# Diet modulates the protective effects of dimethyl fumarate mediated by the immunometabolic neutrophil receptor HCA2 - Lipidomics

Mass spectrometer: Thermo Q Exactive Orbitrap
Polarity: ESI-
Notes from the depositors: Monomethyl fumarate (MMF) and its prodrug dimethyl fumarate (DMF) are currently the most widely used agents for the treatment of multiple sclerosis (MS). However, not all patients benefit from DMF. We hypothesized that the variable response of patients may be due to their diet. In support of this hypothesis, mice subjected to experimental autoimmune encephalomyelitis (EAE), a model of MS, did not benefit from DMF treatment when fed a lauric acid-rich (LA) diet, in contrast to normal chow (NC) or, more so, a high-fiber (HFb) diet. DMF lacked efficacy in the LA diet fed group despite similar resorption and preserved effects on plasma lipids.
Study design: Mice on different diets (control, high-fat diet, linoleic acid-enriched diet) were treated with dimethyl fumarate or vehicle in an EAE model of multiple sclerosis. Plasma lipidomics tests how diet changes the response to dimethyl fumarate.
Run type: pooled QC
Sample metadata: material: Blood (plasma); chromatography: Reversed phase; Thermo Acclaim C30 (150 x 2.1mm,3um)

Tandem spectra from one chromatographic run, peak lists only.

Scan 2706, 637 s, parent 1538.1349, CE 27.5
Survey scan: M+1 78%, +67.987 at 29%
255.233/100, 281.247/91, 744.560/37, 718.534/29, 153.840/18, 141.863/18

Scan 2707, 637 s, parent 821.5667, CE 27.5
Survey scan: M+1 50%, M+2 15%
61.988/100, 91.974/17, 281.249/12, 156.873/8, 69.897/6

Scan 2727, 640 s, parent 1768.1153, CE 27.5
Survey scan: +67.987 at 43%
752.364/100, 1419.767/92, 1018.890/83, 503.397/81, 641.782/78, 567.758/77, 411.018/71, 185.034/47

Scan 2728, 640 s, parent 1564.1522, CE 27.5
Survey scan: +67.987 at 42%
281.249/100, 744.556/45, 255.233/34, 480.310/6

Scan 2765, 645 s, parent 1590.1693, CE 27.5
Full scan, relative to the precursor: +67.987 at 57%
281.249/100, 282.252/20, 770.576/12, 255.234/9, 744.565/8, 745.556/7, 771.581/6

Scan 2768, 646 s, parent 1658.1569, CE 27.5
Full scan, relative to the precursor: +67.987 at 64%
281.247/100, 1437.485/81, 1252.901/80, 852.189/66, 567.567/64, 586.644/61, 239.015/56, 581.633/55, 356.025/48, 199.368/46

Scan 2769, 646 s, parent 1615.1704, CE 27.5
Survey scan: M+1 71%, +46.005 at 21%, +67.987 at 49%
303.234/100, 281.249/97, 255.233/34, 283.264/33, 744.560/24, 304.237/23, 794.572/19, 745.551/19, 282.252/18, 1483.019/15

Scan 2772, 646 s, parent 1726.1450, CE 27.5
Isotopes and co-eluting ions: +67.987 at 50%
1244.841/100, 637.388/97, 538.004/88, 351.575/79, 521.291/78, 243.673/75, 141.842/56, 166.469/54, 179.599/53, 134.387/51

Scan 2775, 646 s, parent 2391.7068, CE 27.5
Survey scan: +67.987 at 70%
1043.458/100, 385.702/92, 385.653/92, 431.944/87, 281.249/80, 437.988/77, 215.446/69, 250.838/69, 202.713/61

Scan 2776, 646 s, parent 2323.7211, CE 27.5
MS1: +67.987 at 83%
281.250/100, 744.558/36, 1362.255/25, 1190.907/23, 1843.419/22, 1273.689/22, 1116.407/19, 281.963/18, 404.492/17, 280.691/17

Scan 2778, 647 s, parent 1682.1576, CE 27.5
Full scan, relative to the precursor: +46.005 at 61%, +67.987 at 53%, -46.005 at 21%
303.233/100, 1471.516/84, 840.548/83, 1321.247/78, 768.953/70, 1061.757/69, 736.203/62, 281.247/62, 403.172/59, 335.261/58

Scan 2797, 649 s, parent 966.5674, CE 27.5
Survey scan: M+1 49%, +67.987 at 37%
112.987/100, 91.974/69, 102.957/19, 244.097/18

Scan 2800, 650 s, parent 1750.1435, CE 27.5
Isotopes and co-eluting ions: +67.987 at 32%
1058.974/100, 1113.443/93, 614.585/90, 632.568/82, 223.267/70, 143.492/62, 160.561/60, 155.138/58, 122.409/41

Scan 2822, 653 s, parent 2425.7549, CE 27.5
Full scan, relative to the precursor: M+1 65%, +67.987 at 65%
303.234/100, 283.265/40, 281.250/36, 794.571/27, 2063.271/19, 1688.533/19, 304.236/18, 795.576/18, 971.770/17, 1175.512/17

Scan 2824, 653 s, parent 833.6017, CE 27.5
282.252/100, 281.248/70, 91.979/51, 327.233/43, 283.253/40, 91.972/37, 328.236/33, 308.268/31, 523.327/24, 631.831/20

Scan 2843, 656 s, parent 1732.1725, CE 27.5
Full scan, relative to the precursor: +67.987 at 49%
303.233/100, 794.577/46, 283.266/26, 304.236/21, 979.164/19, 327.975/16, 216.870/14, 128.778/12, 134.233/11, 126.842/10

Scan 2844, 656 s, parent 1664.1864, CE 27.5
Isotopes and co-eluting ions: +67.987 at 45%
303.233/100, 283.265/42, 304.237/24, 794.573/23, 795.576/17, 508.339/10, 284.268/9, 259.243/6

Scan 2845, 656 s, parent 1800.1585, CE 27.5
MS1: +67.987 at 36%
963.740/100, 350.773/80, 295.400/65, 124.451/50, 143.821/44

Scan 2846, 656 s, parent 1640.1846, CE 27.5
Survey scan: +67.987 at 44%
303.233/100, 281.249/88, 283.265/54, 307.265/53, 770.565/38, 794.571/38, 1203.122/17, 1133.576/16, 1310.103/15, 515.445/15

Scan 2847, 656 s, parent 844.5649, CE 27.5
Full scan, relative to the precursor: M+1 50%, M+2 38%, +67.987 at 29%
303.233/100, 283.265/44, 91.977/22, 281.249/11, 794.572/7, 259.242/5, 490.329/5, 475.438/5, 709.605/5, 119.068/4

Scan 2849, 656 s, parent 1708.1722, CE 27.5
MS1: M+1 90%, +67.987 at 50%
303.110/100, 219.817/79

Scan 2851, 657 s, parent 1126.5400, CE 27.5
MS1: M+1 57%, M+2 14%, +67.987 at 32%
112.987/100, 91.978/33, 91.972/20, 1099.124/16, 1036.273/16, 525.272/16, 515.361/15, 430.852/14, 641.503/14, 410.066/13

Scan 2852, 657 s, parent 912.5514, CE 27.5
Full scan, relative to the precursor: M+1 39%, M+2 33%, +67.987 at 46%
102.958/100, 91.977/68, 358.376/26, 517.457/24, 808.783/23, 645.277/22, 401.034/21, 211.803/20, 189.954/17

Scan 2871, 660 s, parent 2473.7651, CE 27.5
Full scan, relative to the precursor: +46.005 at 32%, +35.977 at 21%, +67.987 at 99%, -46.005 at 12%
303.233/100, 794.570/55, 283.265/33, 761.051/26, 597.056/25, 228.437/22, 259.245/21, 226.212/20, 204.405/20, 215.309/18

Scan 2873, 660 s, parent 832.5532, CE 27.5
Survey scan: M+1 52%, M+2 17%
327.233/100, 91.977/73, 281.249/67, 282.253/64, 283.243/61, 307.264/39, 308.269/30, 522.321/24, 91.971/19, 309.270/16

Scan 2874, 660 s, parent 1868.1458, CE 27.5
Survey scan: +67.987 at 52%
838.430/100, 1033.135/93, 615.323/89, 598.950/88, 300.368/71, 184.372/54

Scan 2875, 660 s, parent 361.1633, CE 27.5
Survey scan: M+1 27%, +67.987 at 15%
236.106/100, 221.155/59, 91.977/36, 293.177/27, 233.934/8, 238.867/8, 185.018/8

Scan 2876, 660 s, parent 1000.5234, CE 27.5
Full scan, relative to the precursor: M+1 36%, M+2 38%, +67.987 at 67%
91.974/100, 146.941/72, 102.950/38, 838.605/27, 470.037/25, 325.759/24, 635.065/23, 259.081/23, 199.085/23, 349.395/21

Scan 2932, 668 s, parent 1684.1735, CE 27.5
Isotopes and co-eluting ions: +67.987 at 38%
279.233/100, 770.572/25, 280.237/17, 283.265/14, 919.394/13, 1283.181/13, 771.573/12, 599.240/11, 279.259/11, 464.189/10

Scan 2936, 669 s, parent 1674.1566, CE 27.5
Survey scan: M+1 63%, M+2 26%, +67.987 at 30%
888.579/100, 283.265/50, 305.247/46, 241.012/43, 793.025/39, 465.461/36, 581.752/32, 233.801/27, 180.476/23, 182.946/22

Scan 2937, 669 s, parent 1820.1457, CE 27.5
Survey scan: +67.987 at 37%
776.119/100, 504.516/87, 198.443/74, 245.769/60, 179.348/59, 204.764/58

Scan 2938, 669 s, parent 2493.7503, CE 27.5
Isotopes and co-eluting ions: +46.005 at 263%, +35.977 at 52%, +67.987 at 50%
2391.910/100, 2022.087/99, 1732.158/87, 1318.664/86, 678.953/70, 840.127/69, 457.779/66, 275.467/61, 357.188/60, 417.812/59

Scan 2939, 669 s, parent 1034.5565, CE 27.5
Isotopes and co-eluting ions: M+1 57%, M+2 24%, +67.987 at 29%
112.987/100, 91.978/59, 91.972/44, 915.278/15, 845.079/14, 966.666/14, 884.360/13, 411.012/13, 913.756/13, 119.064/11

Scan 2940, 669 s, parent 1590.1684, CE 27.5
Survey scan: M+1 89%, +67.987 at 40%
279.235/100, 281.249/74, 1274.650/56, 283.265/44, 255.233/36, 849.859/33, 156.697/23, 183.181/20, 169.170/20, 162.955/20

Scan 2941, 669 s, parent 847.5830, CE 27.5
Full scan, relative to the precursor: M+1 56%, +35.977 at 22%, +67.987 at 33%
61.988/100, 91.977/31, 279.234/17, 247.133/10, 286.723/9, 93.123/9, 711.727/8

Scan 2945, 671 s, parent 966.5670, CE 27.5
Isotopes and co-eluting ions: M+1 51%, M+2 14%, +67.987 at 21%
112.987/100, 91.976/27

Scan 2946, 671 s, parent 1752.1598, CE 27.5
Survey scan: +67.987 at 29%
279.234/100, 1464.007/82, 1484.225/61, 1061.712/59, 720.270/58, 722.388/58, 334.807/53, 418.225/50, 323.667/48, 180.974/47

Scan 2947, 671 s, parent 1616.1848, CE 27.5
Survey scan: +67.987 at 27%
279.233/100, 283.265/32, 770.571/26, 771.575/20, 280.237/19, 284.268/6, 508.342/6

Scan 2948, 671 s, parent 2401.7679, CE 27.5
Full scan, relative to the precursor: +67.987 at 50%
279.233/100, 770.572/49, 283.264/33, 771.574/9, 508.342/6, 280.237/6

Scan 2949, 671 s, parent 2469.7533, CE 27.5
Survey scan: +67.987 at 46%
279.233/100, 770.571/45, 283.265/32, 2241.970/20, 1033.267/16, 388.126/15, 280.239/15, 278.216/13, 613.167/13, 306.190/12

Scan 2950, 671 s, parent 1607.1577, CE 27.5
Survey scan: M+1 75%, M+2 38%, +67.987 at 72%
279.233/100, 283.264/31, 770.566/28, 280.234/19, 627.003/18, 1056.021/17, 764.161/16, 673.953/15, 204.462/10, 138.820/10

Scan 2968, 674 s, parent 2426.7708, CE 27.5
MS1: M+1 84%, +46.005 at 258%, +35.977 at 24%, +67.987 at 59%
279.234/100, 283.266/58, 771.560/43, 303.235/38, 770.577/38, 714.515/30, 1789.835/28, 481.853/22, 491.387/21, 336.290/21

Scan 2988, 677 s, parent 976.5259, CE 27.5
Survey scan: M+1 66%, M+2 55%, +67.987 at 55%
146.940/100, 91.977/54, 102.950/47, 190.929/37, 528.757/19, 600.314/19, 479.365/17, 914.668/17, 241.015/15, 93.078/15

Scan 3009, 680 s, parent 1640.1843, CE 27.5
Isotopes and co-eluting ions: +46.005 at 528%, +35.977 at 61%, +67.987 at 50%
303.235/100, 279.234/82, 283.266/81, 770.576/51, 213.814/29, 286.381/29, 125.646/27, 122.102/25, 153.313/21

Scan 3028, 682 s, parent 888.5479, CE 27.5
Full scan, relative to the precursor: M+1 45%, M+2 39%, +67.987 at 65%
102.958/100, 91.978/58, 614.250/17, 75.019/17, 225.004/17, 85.116/13

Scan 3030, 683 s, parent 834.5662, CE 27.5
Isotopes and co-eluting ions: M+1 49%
303.233/100, 327.232/58, 91.973/32, 280.238/29, 283.244/26, 283.266/23, 281.240/17, 279.234/16, 524.335/12, 758.303/9

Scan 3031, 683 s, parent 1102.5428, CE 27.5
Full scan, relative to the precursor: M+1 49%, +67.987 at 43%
112.987/100, 91.977/34, 180.974/15, 91.971/10, 248.962/8, 359.915/5, 260.748/5, 358.701/4, 118.865/4

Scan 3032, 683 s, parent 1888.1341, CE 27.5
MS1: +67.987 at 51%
248.961/100, 1834.311/51, 875.057/44, 1030.839/43, 180.974/42, 1078.046/42, 711.382/41, 1129.866/40, 272.985/39, 376.248/37

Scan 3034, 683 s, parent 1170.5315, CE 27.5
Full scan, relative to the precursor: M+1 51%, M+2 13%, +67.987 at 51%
112.987/100, 91.978/43, 91.972/19, 180.974/19, 1070.570/14, 552.854/12, 248.960/12, 511.921/11, 203.775/10, 213.763/10

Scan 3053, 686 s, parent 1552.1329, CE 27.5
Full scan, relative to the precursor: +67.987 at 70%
303.234/100, 273.592/69, 389.687/55, 401.542/55, 221.591/47, 162.826/41, 166.907/38, 155.306/37, 122.633/32

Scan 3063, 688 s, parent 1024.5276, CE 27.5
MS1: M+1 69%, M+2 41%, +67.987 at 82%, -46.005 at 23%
102.958/100, 91.977/89, 838.927/23, 967.752/23, 405.374/20, 98.113/18

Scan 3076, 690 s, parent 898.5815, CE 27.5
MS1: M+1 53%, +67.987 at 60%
112.987/100, 91.975/10

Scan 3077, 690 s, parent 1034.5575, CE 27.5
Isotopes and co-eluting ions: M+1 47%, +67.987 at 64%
112.987/100, 91.974/12, 180.974/8

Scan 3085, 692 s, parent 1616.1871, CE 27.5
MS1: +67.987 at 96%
279.232/100, 770.580/39, 283.264/39, 898.848/26, 1073.860/24, 535.306/19, 357.220/18, 237.729/18, 205.648/14, 155.344/14

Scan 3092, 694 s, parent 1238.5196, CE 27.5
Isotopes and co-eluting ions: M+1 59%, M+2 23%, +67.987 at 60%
112.987/100, 91.977/50, 248.962/27, 180.974/16, 721.077/14, 724.415/13, 403.866/11, 260.985/11, 332.211/11

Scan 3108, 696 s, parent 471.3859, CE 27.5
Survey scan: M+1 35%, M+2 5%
471.385/100, 91.974/6, 201.094/2, 222.134/2, 175.133/2, 90.105/2

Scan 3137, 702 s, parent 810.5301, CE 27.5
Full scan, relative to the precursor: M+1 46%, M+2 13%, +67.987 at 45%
279.233/100, 283.266/25, 91.973/20, 684.665/7, 140.013/7, 599.014/6, 271.739/6, 92.859/6, 76.871/5, 63.094/4

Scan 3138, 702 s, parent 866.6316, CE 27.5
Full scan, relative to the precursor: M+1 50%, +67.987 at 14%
331.264/100, 91.978/22, 91.972/17, 683.508/11, 362.332/11

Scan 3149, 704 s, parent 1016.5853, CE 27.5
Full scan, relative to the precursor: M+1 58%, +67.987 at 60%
112.987/100, 91.978/8, 91.972/5, 641.383/4

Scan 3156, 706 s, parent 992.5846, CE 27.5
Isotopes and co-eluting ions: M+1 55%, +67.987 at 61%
112.987/100, 91.977/18, 180.975/5, 929.868/4

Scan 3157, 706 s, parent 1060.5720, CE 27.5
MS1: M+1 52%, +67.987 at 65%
112.987/100, 91.978/18, 91.971/8, 180.974/7, 333.268/5, 474.811/5

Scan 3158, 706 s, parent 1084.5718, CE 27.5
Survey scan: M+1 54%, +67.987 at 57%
112.987/100, 91.977/20, 180.975/8, 547.746/4, 594.234/4, 347.349/4

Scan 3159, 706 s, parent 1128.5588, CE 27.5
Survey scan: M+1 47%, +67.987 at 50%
112.987/100, 91.973/26, 180.974/16, 91.979/14, 818.406/8, 418.180/8, 581.497/7, 222.071/7, 286.095/7, 275.886/7

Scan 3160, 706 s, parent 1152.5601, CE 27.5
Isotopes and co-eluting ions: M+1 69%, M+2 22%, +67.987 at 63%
112.987/100, 91.975/52, 613.969/11, 180.973/10, 301.832/10, 730.194/8, 778.591/8, 329.080/8, 183.097/8, 95.879/7

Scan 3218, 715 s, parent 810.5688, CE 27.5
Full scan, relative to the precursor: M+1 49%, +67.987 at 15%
303.233/100, 91.974/19, 259.244/9, 279.235/9, 524.335/7, 405.280/4, 638.447/4

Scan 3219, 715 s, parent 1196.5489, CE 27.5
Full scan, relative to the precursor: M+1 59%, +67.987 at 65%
112.987/100, 91.975/70, 248.962/18, 577.612/15, 180.974/14, 395.385/13, 421.446/12, 306.226/11, 378.983/11

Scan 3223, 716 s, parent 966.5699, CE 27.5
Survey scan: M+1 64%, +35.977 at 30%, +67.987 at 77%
112.987/100, 839.951/16, 91.973/14, 478.177/13, 91.978/13, 73.108/13, 74.086/11

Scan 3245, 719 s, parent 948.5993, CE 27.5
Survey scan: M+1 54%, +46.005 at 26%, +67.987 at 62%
112.987/100, 91.978/45, 91.972/29, 385.799/16, 277.139/15, 202.987/15, 416.819/15, 405.729/13

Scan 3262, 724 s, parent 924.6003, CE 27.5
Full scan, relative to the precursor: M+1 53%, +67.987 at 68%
112.987/100, 91.973/14, 91.979/7, 805.893/5, 518.962/4, 78.998/4

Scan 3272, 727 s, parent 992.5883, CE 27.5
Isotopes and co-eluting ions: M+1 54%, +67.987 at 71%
112.987/100, 91.975/41, 231.955/8, 108.027/8, 426.998/7, 68.935/7, 327.693/7, 522.908/7, 132.823/6

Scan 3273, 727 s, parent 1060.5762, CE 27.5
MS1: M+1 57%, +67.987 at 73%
112.987/100, 91.978/28, 453.852/8, 776.035/8, 243.732/7

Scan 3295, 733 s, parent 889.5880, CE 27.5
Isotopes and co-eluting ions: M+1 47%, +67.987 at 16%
307.264/100, 889.584/74, 241.011/72, 283.265/70, 91.976/64, 419.257/30, 581.312/23, 702.369/17, 233.204/17, 684.663/16

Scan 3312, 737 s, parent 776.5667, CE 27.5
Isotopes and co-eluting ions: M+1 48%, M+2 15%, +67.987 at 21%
327.233/100, 283.244/47, 91.974/42, 466.330/41, 448.319/25, 528.092/13, 420.783/13, 115.883/9

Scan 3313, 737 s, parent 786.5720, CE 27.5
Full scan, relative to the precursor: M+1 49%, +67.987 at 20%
279.233/100, 91.977/13, 314.033/7, 280.238/7, 612.232/6, 153.083/6, 193.117/6, 85.106/6, 276.212/6, 224.238/6

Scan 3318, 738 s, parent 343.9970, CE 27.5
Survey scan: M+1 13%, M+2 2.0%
300.005/100, 256.016/54, 91.976/52, 343.993/47, 303.926/36, 109.063/35, 205.138/33, 273.217/30, 116.897/29

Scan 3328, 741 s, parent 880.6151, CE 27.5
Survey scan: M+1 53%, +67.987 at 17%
91.975/100, 329.249/86, 283.265/54, 770.021/29, 722.918/28, 552.752/25, 614.090/24, 86.080/22, 217.760/21

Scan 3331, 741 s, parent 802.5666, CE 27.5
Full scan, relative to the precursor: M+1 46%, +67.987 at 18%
281.248/100, 91.977/40, 279.234/37, 283.265/33, 631.638/12, 315.369/12, 758.744/12, 161.795/11, 56.928/8

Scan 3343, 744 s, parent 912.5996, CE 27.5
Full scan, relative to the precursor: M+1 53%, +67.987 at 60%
112.987/100, 91.975/64, 153.970/13, 126.927/13, 632.087/13, 125.932/13, 297.093/13, 354.349/12, 124.071/12, 69.034/10

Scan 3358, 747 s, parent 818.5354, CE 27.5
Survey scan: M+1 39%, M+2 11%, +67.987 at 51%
303.233/100, 91.975/29, 464.312/11, 377.463/9, 267.233/8, 779.419/8, 586.489/8, 161.142/6

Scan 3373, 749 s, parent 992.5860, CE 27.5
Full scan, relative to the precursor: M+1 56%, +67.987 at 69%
112.987/100, 91.977/15, 91.972/9, 458.105/7, 957.808/6, 552.379/6, 374.951/5, 367.709/5

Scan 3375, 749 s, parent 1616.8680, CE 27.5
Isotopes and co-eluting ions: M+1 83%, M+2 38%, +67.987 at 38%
1480.890/100, 306.083/58, 328.065/32, 410.693/23, 327.642/21, 132.419/16, 185.462/15, 164.332/14, 123.553/12, 137.775/12

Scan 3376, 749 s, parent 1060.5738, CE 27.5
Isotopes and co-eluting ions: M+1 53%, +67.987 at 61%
112.987/100, 91.976/32, 526.358/6, 180.975/6, 212.861/6, 467.764/5

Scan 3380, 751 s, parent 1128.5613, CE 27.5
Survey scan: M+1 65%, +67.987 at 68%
112.987/100, 91.973/34, 180.974/13, 945.110/9, 317.279/9, 352.943/7

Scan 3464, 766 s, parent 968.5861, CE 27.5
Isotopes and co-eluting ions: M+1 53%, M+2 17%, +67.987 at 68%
112.987/100, 91.973/14, 91.978/10, 489.181/9, 300.194/8, 360.832/6, 180.974/6, 163.213/6, 208.241/6, 86.062/5

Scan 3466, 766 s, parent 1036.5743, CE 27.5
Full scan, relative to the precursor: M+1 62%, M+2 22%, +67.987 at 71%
112.987/100, 91.977/25, 180.975/13, 353.013/8, 265.203/6, 531.335/6, 78.046/6, 196.976/6, 269.200/6, 406.706/5

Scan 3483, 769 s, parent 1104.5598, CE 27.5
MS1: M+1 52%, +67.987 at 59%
112.987/100, 180.975/19, 91.978/17, 248.961/11, 91.972/8, 1089.475/6, 424.786/6, 407.780/6, 694.350/5, 291.246/5

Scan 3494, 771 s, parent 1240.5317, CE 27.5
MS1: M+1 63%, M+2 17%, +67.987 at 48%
112.987/100, 91.977/61, 248.961/33, 180.974/23, 308.990/14, 893.661/13, 420.720/11, 189.831/11

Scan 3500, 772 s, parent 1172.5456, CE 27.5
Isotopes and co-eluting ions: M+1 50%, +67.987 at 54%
112.987/100, 248.961/18, 91.978/15, 180.974/14, 860.823/6, 230.017/6, 752.693/6, 465.775/6, 158.857/6, 190.931/6

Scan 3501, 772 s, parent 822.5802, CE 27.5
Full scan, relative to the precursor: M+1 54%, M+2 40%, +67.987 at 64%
281.249/100, 283.265/35, 91.976/18, 759.673/5, 292.256/5, 528.474/5, 165.137/4

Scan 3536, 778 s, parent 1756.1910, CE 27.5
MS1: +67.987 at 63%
1696.388/100, 397.569/99, 929.014/96, 1542.740/94, 1136.123/94, 736.386/94, 464.901/75, 215.667/66, 241.515/63, 223.314/61

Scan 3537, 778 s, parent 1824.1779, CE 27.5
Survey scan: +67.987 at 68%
180.974/100, 1404.396/67, 581.631/63, 1164.995/60, 636.322/58, 863.099/53, 429.457/50, 130.885/34, 146.308/33, 136.485/31

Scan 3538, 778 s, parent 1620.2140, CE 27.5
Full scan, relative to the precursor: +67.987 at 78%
281.249/100, 772.587/34, 283.264/30, 508.342/5

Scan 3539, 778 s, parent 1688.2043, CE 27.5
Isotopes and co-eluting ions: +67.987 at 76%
281.248/100, 1294.324/39, 225.907/26, 137.873/23, 168.385/23, 153.990/22, 147.454/21, 168.977/20, 121.624/20, 147.656/20

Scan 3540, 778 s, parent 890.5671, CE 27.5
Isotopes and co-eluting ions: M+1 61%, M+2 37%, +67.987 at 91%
102.958/100, 91.974/56, 870.495/18, 842.474/15, 661.697/15, 614.280/15, 530.139/13, 187.847/13, 182.854/13, 211.067/12

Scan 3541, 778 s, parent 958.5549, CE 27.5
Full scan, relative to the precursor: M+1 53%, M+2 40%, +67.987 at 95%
102.958/100, 91.974/79, 91.979/29, 428.100/24, 709.486/22, 474.173/21, 274.160/20, 317.013/20, 498.864/20, 496.488/18

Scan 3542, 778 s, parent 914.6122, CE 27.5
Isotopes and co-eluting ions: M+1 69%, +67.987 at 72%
127.002/100, 91.977/92, 102.958/33, 218.771/21, 496.392/21, 367.363/21, 136.949/18, 87.952/17

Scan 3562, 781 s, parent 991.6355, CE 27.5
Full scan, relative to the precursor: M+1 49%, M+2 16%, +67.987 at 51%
112.987/100, 91.974/42, 795.641/20, 406.908/9, 774.402/9, 369.031/9, 291.982/8

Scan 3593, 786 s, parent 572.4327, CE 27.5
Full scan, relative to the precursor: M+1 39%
572.433/100, 233.154/5, 91.975/4, 210.050/2

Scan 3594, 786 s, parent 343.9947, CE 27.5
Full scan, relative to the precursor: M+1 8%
300.006/100, 343.995/57, 91.975/38, 311.330/28, 256.018/28, 215.937/27

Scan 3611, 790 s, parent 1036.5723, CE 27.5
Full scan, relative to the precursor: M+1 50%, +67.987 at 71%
112.987/100, 91.977/13, 180.974/9

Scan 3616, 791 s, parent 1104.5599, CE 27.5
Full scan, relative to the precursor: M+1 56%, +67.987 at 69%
112.987/100, 91.974/21, 180.974/15, 248.961/11, 209.070/5, 234.010/5, 325.323/5, 963.598/4, 120.878/4

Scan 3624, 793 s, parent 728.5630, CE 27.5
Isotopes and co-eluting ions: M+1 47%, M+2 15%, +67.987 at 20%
279.233/100, 91.974/19, 91.979/9, 389.017/5, 448.322/5, 679.896/5, 376.747/5, 396.189/5, 265.026/4, 384.364/4

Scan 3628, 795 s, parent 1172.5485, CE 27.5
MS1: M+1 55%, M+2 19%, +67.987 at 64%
112.987/100, 91.978/29, 91.972/17, 180.975/17, 248.962/14, 1134.479/10, 188.139/9, 424.792/8

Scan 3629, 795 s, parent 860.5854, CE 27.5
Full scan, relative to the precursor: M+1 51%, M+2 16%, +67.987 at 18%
327.233/100, 91.978/87, 307.264/85, 308.268/80, 309.269/51, 91.972/48, 283.241/39, 550.362/39, 284.270/37, 193.875/26

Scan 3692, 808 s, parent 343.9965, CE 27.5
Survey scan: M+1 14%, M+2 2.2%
300.007/100, 256.017/48, 343.996/37, 91.975/35, 70.078/20

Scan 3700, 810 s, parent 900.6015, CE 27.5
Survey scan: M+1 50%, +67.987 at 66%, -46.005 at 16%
112.987/100, 91.974/48, 620.511/12, 445.086/12, 397.231/11, 139.896/10, 217.117/10, 132.135/9

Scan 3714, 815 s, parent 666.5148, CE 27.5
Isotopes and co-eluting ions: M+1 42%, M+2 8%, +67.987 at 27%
241.218/100, 152.997/34, 91.977/31, 288.292/28, 78.959/23, 377.208/14, 395.223/10, 112.846/8

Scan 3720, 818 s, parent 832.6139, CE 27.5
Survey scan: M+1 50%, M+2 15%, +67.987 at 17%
281.249/100, 283.265/34, 508.337/5, 772.586/5, 91.979/4

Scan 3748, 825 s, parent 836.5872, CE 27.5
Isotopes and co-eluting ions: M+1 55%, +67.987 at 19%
303.234/100, 91.973/20, 91.979/13, 259.243/11, 779.558/8, 198.047/7, 547.051/7, 250.755/7, 386.153/7, 436.081/6

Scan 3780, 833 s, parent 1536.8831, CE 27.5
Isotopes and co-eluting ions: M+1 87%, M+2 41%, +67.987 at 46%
1468.879/100, 306.083/74, 328.065/36, 418.757/34, 335.108/30, 374.838/29, 152.381/27, 197.441/27, 109.854/25, 131.482/24

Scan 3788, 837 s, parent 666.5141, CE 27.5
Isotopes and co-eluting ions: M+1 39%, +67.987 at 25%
241.218/100, 152.997/43, 288.293/25, 91.973/21, 377.209/16, 78.959/14, 395.220/10, 251.938/7

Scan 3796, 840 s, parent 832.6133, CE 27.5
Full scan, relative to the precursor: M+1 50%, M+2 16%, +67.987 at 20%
281.249/100, 283.265/34, 91.974/23, 91.979/10, 545.269/7, 136.120/6, 371.050/5

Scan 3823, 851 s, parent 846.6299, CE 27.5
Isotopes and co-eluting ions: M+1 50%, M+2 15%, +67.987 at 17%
281.248/100, 297.279/34, 295.265/25, 91.973/22, 91.979/17, 711.967/10, 786.603/9, 252.870/8, 209.204/8, 68.942/7

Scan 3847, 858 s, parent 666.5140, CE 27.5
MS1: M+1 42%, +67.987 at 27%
241.218/100, 152.997/35, 288.293/27, 78.960/23, 91.974/19, 377.210/13, 395.220/10, 96.970/8, 106.017/6, 79.067/5

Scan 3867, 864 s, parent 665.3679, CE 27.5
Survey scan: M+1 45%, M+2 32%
621.375/100, 619.358/78, 665.368/14, 529.466/14, 91.977/12, 361.198/9, 417.957/7, 376.088/6, 69.045/6, 74.086/5

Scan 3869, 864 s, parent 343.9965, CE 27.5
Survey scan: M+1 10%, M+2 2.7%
300.005/100, 343.995/80, 256.015/48, 91.975/37, 115.979/24, 253.777/22, 154.954/22

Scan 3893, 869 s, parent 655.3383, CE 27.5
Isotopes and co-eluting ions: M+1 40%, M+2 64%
655.336/100, 91.973/22, 395.159/21, 91.979/20, 168.865/11, 205.798/11, 425.849/11, 211.230/11, 356.848/10, 207.804/10

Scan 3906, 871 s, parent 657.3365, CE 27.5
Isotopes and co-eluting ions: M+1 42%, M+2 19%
657.334/100, 91.974/50, 254.775/21, 532.425/20, 338.731/20, 91.979/19, 112.987/19, 261.960/18, 412.692/17
